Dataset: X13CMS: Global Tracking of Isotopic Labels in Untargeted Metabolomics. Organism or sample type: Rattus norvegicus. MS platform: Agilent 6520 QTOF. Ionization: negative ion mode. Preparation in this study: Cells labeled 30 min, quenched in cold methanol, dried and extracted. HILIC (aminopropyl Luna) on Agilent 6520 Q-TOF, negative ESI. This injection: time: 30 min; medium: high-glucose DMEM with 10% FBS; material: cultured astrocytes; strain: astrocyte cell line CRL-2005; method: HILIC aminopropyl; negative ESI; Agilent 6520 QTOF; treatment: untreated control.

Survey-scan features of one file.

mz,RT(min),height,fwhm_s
204.912,34.80,2.5e3,143
221.053,34.82,3.3e3,112
281.057,35.10,3.9e3,22
143.025,35.14,2.5e3,9
164.977,35.16,2.7e3,246
143.030,35.24,2.7e3,7
114.980,35.24,2.5e3,224
260.998,35.25,6.9e3,32
241.012,35.28,4.0e3,14
442.107,35.30,3.6e3,29
175.041,35.32,1.4e4,327
194.904,35.32,3.0e3,19
120.014,35.35,4.3e3,37
247.044,35.38,2.6e3,82
241.012,35.39,3.9e3,12
193.053,35.58,3.8e3,326
116.960,35.71,6.4e3,315
122.967,35.72,5.5e3,238
143.030,35.75,2.6e3,18
188.938,35.99,3.4e3,177
307.077,35.99,2.9e3,54
166.956,36.02,3.6e3,249
328.056,36.02,3.1e3,55
261.111,36.03,3.3e3,22
100.985,36.05,1.0e4,316
274.058,36.08,2.7e3,244
143.031,36.16,2.7e3,46
194.931,36.32,3.2e3,55
199.968,36.54,9.7e3,30
391.001,36.54,3.1e3,38
376.031,36.55,3.3e3,35
375.027,36.60,1.4e4,36
308.095,36.66,1.0e4,26
356.048,36.66,3.3e3,36
336.098,36.69,2.9e3,28
113.020,36.96,2.6e3,40
143.032,37.01,2.7e3,8
194.934,37.04,3.1e3,11
667.183,37.05,3.2e3,34
194.904,37.15,5.2e3,95
407.086,37.15,3.1e3,27
151.983,37.15,2.6e3,25
317.022,37.16,5.7e3,26
297.038,37.21,6.1e3,24
176.043,37.21,2.7e3,131
143.031,37.49,2.7e3,25
232.923,37.51,4.5e3,100
221.055,37.63,2.6e3,92
188.938,37.82,2.5e3,66
116.927,37.94,4.9e3,110
365.136,38.02,6.6e3,34
548.142,38.05,3.4e3,24
154.946,38.07,4.2e3,192
259.124,38.08,3.5e3,22
174.953,38.08,3.2e3,171
245.111,38.12,5.9e3,26
133.013,38.12,5.1e3,51
176.982,38.16,7.1e3,403
174.957,38.18,3.0e3,7
231.096,38.24,6.8e3,22
173.956,38.26,3.4e3,213
340.057,38.27,3.4e3,18
189.050,38.33,3.6e3,23
203.064,38.33,3.3e3,33
194.909,38.37,7.9e3,84
134.972,38.37,7.3e3,317
267.089,38.49,7.6e3,24
233.078,38.51,3.1e3,19
319.109,38.55,2.8e3,15
507.052,38.58,7.1e3,26
68.996,38.58,2.6e3,39
379.093,38.60,1.3e4,22
356.073,38.60,7.8e3,22
194.905,38.62,4.1e3,28
431.065,38.62,2.6e3,22
371.045,38.63,6.1e3,22
545.156,38.63,5.5e3,18
395.063,38.63,3.9e3,25
210.027,38.65,5.7e3,14
357.072,38.65,3.1e3,18
685.194,38.68,1.4e4,14
689.165,38.68,7.6e3,17
32.981,38.68,5.7e3,19
707.174,38.68,3.0e3,16
229.132,38.69,1.0e4,18
159.065,38.69,6.6e3,22
188.055,38.69,3.3e3,16
351.099,38.71,1.2e4,27
373.080,38.71,9.0e3,21
239.057,38.74,1.1e4,17
194.913,38.74,3.6e3,9
218.066,38.74,2.9e3,15
174.040,38.79,6.9e3,16
217.102,38.80,3.0e3,15
189.074,38.83,4.2e3,14
175.049,38.91,9.7e3,13
99.042,38.93,5.8e3,17
145.049,38.94,4.7e3,16
238.978,38.94,4.2e3,23
194.932,38.94,3.1e3,13
